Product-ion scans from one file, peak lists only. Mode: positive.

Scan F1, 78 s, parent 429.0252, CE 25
132.9868	181
236.9978	1000
238.0012	47

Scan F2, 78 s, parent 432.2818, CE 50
153.1022	107
154.0862	1000
155.0895	51
171.1128	280

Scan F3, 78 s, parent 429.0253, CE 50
62.9804	211
80.9466	60
81.0686	163
98.9829	58
103.0118	319
131.0068	60
132.9860	1000
147.0016	76
154.9681	64
156.9860	65
209.0197	184
236.9973	81
255.0258	82

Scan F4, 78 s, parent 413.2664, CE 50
70.0653	168
84.0446	361
86.0966	1000
101.9762	65
110.0712	73
130.0500	160
132.1021	97
154.9690	87
158.0126	70
169.0285	199
187.0391	279
189.0160	68
211.9348	249
217.9749	74
237.9139	107
252.0656	126
253.0494	79
270.0763	77

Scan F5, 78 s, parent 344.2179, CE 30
100.0756	943
154.0862	169
158.0811	38
171.1128	103
172.0968	355
173.1284	96
217.1547	54
271.1653	91
344.2178	1000

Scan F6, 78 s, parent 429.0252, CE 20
132.9867	52
236.9977	1000
238.0011	47

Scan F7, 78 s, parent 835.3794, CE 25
72.0811	236
118.0865	249
169.0607	131
175.1078	331
184.0734	352
198.0872	140
232.1293	462
238.0823	150
244.0929	138
255.1089	348
283.1037	516
289.1507	99
301.1143	237
354.1775	756
382.1715	281
400.1827	552
418.1932	1000
419.1963	118

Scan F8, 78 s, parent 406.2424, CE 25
80.9476	9
154.0859	13
172.0968	73
214.9901	8
215.1390	18
235.1289	99
254.9825	8
406.2425	1000

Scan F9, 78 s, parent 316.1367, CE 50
56.9648	536
62.9818	163
70.0652	130
84.0444	358
86.0965	88
113.0203	79
140.0018	412
143.0313	274
154.9690	88
158.0124	1000
159.0156	125
160.0643	79
176.0229	291
186.0068	66
193.0018	86
201.0607	66
204.0177	176
222.0282	72

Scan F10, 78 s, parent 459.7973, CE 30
154.0864	387
172.0969	1000
197.1286	460
245.1502	65
263.1601	497
264.1638	57
270.1813	66
288.1918	166
319.7162	52
328.7207	733
329.2224	241
337.7256	123
374.2527	471
374.7543	160
459.7970	432

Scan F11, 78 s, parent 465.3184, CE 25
174.9975	6
215.1390	9
284.8907	15
406.9921	22
465.3183	1000

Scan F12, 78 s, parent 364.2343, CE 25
80.9476	17
95.0853	12
102.0911	84
148.0961	9
151.0862	21
154.0860	57
156.9483	42
172.0964	41
193.1539	6
196.1444	58
197.1281	25
211.1550	27
214.1549	60
215.1388	62
230.9159	8
319.1851	9
346.2233	17
364.2339	1000

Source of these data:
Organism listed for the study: Homo sapiens
Project: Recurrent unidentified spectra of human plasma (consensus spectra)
